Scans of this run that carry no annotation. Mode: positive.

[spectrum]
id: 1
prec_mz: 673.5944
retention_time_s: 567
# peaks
[135.1157,30]
[147.1145,21]
[161.1317,29]
[217.1952,29]
[219.2075,25]
[233.2309,42]
[287.2726,30]
[305.2474,105]
[367.3335,50]
[369.3515,652]
[673.5959,999]

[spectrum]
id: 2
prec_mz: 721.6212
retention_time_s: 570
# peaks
[59.0642,744]
[85.1035,104]
[185.0778,153]
[439.3662,236]
[439.3919,88]
[465.3619,182]
[465.3885,485]
[467.4058,452]
[493.4305,999]
[493.4598,187]
[495.4242,688]
[521.4451,289]
[521.4689,450]
[580.5341,939]
[580.5571,203]
[717.5846,75]

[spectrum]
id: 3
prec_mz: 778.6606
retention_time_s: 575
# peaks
[193.0163,45]
[221.0485,210]
[237.0440,45]
[461.2969,49]
[473.3286,292]
[479.4113,96]
[481.4251,224]
[489.3225,42]
[493.4245,38]
[504.4156,34]
[505.4205,70]
[507.4386,152]
[519.4414,156]
[521.4577,36]
[533.4575,53]
[535.4689,91]
[547.4780,55]
[561.4857,138]
[575.5032,112]
[576.5117,77]
[577.5110,139]
[589.5184,43]
[725.6136,147]
[743.6221,999]
[760.7458,102]
[761.6473,92]

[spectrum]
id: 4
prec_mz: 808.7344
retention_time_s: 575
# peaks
[88.1133,217]
[184.0724,436]
[521.4437,44]
[523.4705,94]
[549.4947,101]
[551.4988,285]
[577.5195,340]
[579.5303,51]
[625.5154,297]
[749.5012,344]
[749.5593,75]
[773.6129,67]
[791.6920,89]
[806.0372,44]
[808.7437,999]

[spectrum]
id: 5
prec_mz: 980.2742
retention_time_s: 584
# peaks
[221.0824,41]
[281.0432,19]
[281.0554,56]
[281.0827,14]
[291.2253,22]
[341.0138,45]
[355.0698,84]
[415.0281,29]
[415.0476,36]
[429.0830,82]
[429.0950,16]
[503.1119,119]
[655.4840,10]
[822.6888,29]
[895.7443,18]
[898.6908,26]
[898.7067,93]
[921.7191,18]
[963.2053,19]
[963.7377,309]
[963.7828,29]
[980.2761,999]

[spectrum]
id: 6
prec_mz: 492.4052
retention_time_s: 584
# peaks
[102.1287,999]
[149.0175,35]
[251.0481,58]
[307.1157,113]
[363.1567,31]
[363.1790,99]
[391.2876,68]
[419.2359,114]
[419.2458,56]
[475.3025,188]

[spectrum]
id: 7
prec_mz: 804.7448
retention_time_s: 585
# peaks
[263.2351,33]
[505.4231,242]
[507.4410,999]
[509.4530,196]
[519.4389,257]
[521.4530,55]
[522.5192,47]
[531.4376,87]
[533.4546,284]
[535.4728,44]
[545.4563,625]
[547.4691,173]
[559.4710,260]
[561.4862,472]
[573.4846,186]
[575.5037,66]
[587.5042,233]
[589.5188,32]
[601.5168,169]
[769.6710,44]
[787.6805,212]

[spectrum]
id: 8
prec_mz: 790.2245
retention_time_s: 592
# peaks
[184.0738,264]
[205.1562,98]
[313.2858,37]
[489.4000,93]
[495.4354,93]
[517.4396,119]
[519.4385,96]
[523.4759,288]
[545.4456,49]
[551.5043,999]
[730.4226,57]

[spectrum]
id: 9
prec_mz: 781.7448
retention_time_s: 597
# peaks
[480.4085,59]
[481.4249,553]
[482.4294,839]
[493.4300,120]
[494.4277,227]
[495.4395,176]
[496.4449,282]
[507.4401,496]
[508.4425,976]
[509.4551,264]
[510.4596,434]
[521.4553,451]
[522.4572,999]
[523.4694,70]
[524.4761,81]
[535.4714,304]
[536.4761,816]
[537.4915,146]
[538.4912,342]
[549.4858,84]
[550.4886,203]
[563.5041,214]
[564.5038,696]
[577.5201,107]
[578.5210,327]
[591.5388,66]
[592.5351,186]
[764.7029,37]

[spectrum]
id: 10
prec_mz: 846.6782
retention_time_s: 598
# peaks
[261.2208,38]
[262.2230,38]
[263.2349,40]
[545.4578,73]
[546.4589,204]
[547.4689,509]
[548.4756,897]
[549.4799,999]
[550.4915,366]
[551.4946,379]
[571.4684,58]
[572.4769,226]
[573.4811,433]
[574.4908,457]
[575.4951,604]
[576.5041,58]
[577.5082,77]
[599.5035,142]
[600.5072,552]
[601.5098,761]
[602.5200,61]
[603.5246,99]
[811.7081,141]
[829.7183,848]
[844.0377,79]

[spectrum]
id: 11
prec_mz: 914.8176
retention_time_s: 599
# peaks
[88.1131,160]
[601.5183,54]
[603.5330,403]
[615.4980,27]
[897.7557,78]
[914.8079,999]

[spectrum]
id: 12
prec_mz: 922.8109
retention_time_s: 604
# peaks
[311.2379,59]
[312.2419,51]
[313.2616,76]
[337.2744,54]
[339.2889,51]
[573.4875,79]
[574.4891,70]
[575.5005,587]
[576.5064,999]
[577.5088,930]
[599.5045,195]
[600.5040,164]
[601.5140,531]
[602.5246,77]
[603.5268,85]
[622.4910,83]
[623.4992,278]
[624.5082,184]
[625.5166,633]
[627.5289,145]
[647.5016,43]
[648.5056,164]
[649.5121,431]
[650.5168,54]
[651.5304,131]
[887.7436,70]
[905.7553,937]
[919.8355,67]

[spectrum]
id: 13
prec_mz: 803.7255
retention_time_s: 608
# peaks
[285.2433,76]
[313.2746,125]
[473.4359,118]
[521.4566,605]
[521.5340,46]
[523.4706,831]
[547.4722,999]
[549.4841,602]
[551.5038,62]
[575.5070,805]
[577.5258,247]
[603.5341,57]
[785.5868,37]
[785.6945,280]
[785.7358,108]
[801.1469,56]
[801.1749,113]

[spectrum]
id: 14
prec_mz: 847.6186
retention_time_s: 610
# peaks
[237.2195,32]
[263.2351,75]
[264.2379,38]
[313.2720,39]
[547.4691,470]
[548.4720,673]
[549.4836,798]
[550.4865,999]
[551.4984,46]
[552.5046,80]
[573.4840,687]
[574.4871,977]
[575.4990,615]
[576.5021,895]
[577.5148,44]
[578.5183,84]
[601.5156,364]
[602.5189,704]
[604.5347,51]
[812.7175,103]
[830.7274,499]
[845.0485,83]

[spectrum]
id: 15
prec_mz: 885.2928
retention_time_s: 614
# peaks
[203.1765,49]
[269.2257,50]
[287.2358,88]
[537.4830,56]
[538.4885,49]
[563.5011,814]
[564.5032,999]
[575.5013,73]
[576.5063,80]
[580.8267,74]
[581.8308,55]
[585.4885,92]
[586.4933,153]
[587.4982,74]
[588.5024,82]
[589.5179,65]
[590.5167,58]
[598.4922,58]
[599.5040,75]
[600.5061,97]
[611.5034,119]
[612.5103,181]
[625.5149,119]
[626.5146,155]
[867.7450,55]
[867.8370,155]
[868.7457,393]
[885.2820,228]

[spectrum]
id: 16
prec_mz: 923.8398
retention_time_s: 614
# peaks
[269.2262,51]
[287.2347,59]
[313.2628,101]
[314.2635,55]
[337.2733,59]
[339.2883,94]
[340.2929,50]
[575.5018,598]
[576.5067,999]
[577.5181,457]
[578.5211,777]
[600.5074,73]
[601.5187,484]
[602.5216,889]
[603.5312,216]
[604.5375,389]
[622.4918,84]
[623.5017,244]
[624.5064,504]
[625.5172,230]
[626.5204,452]
[628.5343,72]
[649.5174,204]
[650.5216,524]
[652.5361,51]
[888.7521,79]
[906.7601,977]
[920.8334,97]

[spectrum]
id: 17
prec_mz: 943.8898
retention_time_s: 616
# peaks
[88.1131,999]
[89.1170,120]
[100.1137,38]
[575.5049,57]
[599.5026,168]
[601.5145,137]
[603.5280,75]
[625.5150,84]
[881.7643,48]
[926.7462,33]

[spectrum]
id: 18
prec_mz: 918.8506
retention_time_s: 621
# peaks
[88.1135,230]
[612.8845,9]
[613.8920,161]
[614.8963,177]
[615.8926,10]
[915.8819,7]
[915.9302,7]
[918.8483,999]

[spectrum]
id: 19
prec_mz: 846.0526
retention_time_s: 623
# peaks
[264.2685,999]
[265.2698,667]
[589.4779,746]
[783.8253,287]

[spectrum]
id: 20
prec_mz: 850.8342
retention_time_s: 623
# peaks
[548.4752,32]
[549.4856,152]
[550.4910,371]
[551.4970,528]
[552.5067,456]
[553.5099,463]
[575.5035,268]
[576.5065,844]
[577.5101,999]
[578.5216,231]
[579.5259,269]
[604.5364,79]
[605.5404,118]
[833.7512,63]
[848.0599,37]

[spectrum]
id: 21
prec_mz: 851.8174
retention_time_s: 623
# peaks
[549.4832,69]
[550.4904,210]
[551.4962,416]
[552.5030,538]
[553.5091,413]
[554.5128,299]
[575.5016,90]
[576.5056,454]
[577.5101,967]
[578.5148,999]
[579.5236,208]
[580.5262,176]
[605.5459,69]
[606.5450,80]
[834.7515,46]

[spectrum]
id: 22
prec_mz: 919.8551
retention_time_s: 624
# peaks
[88.1126,89]
[612.8904,33]
[613.8915,457]
[614.8955,999]
[615.8982,558]
[919.8519,575]

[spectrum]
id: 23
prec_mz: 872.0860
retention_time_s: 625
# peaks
[523.4720,180]
[537.4686,243]
[537.5035,547]
[537.5204,182]
[550.4797,369]
[551.5198,739]
[573.4955,126]
[574.4913,251]
[575.5050,880]
[575.5490,126]
[591.5068,510]
[599.5060,999]
[601.4967,900]
[853.7648,153]
[854.7425,460]
[855.7476,307]

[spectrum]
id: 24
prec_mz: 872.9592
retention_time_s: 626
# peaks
[263.2352,51]
[549.4704,34]
[551.5000,146]
[551.5339,40]
[571.4675,47]
[573.4622,34]
[573.4832,222]
[573.5132,72]
[575.5037,999]
[577.5179,268]
[599.5075,809]
[599.5653,33]
[601.5197,255]
[837.7685,34]
[855.7461,394]
[869.9849,58]

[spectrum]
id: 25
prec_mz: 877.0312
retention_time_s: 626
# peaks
[263.2372,36]
[264.2401,32]
[265.2507,30]
[575.5031,301]
[576.5071,748]
[577.5128,999]
[578.5220,716]
[579.5251,737]
[601.5190,257]
[602.5229,777]
[603.5269,978]
[604.5372,77]
[605.5405,103]
[841.7563,59]
[859.7676,323]
[873.9940,51]

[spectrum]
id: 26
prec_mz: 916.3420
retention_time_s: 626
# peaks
[610.8740,53]
[611.8798,530]
[612.8858,481]
[613.8931,193]
[614.8964,25]
[916.3407,999]

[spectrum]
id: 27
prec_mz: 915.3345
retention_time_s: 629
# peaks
[589.5284,11]
[590.5147,20]
[592.5284,21]
[593.5433,21]
[594.5472,16]
[601.5211,49]
[602.5250,50]
[609.8727,10]
[610.8720,255]
[611.8793,305]
[612.8868,170]
[613.8931,80]
[615.5257,50]
[616.5400,56]
[617.5186,9]
[617.5459,38]
[618.5578,68]
[627.5367,19]
[632.6367,10]
[634.6411,14]
[635.6505,10]
[641.5410,13]
[896.8702,10]
[898.7921,33]
[906.7587,29]
[912.9009,10]
[915.3326,999]

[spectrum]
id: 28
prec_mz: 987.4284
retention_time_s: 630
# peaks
[88.1124,139]
[88.1192,60]
[102.1302,152]
[129.1052,72]
[829.7296,183]
[905.7508,999]
[905.7802,92]
[927.7859,72]
[984.7502,75]
[987.4228,914]

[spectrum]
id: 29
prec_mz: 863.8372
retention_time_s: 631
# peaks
[549.4869,32]
[550.4918,63]
[561.4900,60]
[562.4898,121]
[563.5029,554]
[564.5067,999]
[565.5181,295]
[566.5217,548]
[575.5024,270]
[576.5060,512]
[577.5183,251]
[578.5223,495]
[589.5183,434]
[590.5217,930]
[591.5331,66]
[592.5376,154]
[603.5350,181]
[604.5371,440]
[606.5536,33]
[618.5494,31]
[846.7616,97]
[861.0273,41]

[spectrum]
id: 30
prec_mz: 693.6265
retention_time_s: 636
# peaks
[369.3533,325]
[370.3548,940]
[371.3586,999]
[372.3596,452]
[676.6017,42]
[693.6274,711]

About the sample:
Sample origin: Homo sapiens
Sample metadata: material: plasma
Data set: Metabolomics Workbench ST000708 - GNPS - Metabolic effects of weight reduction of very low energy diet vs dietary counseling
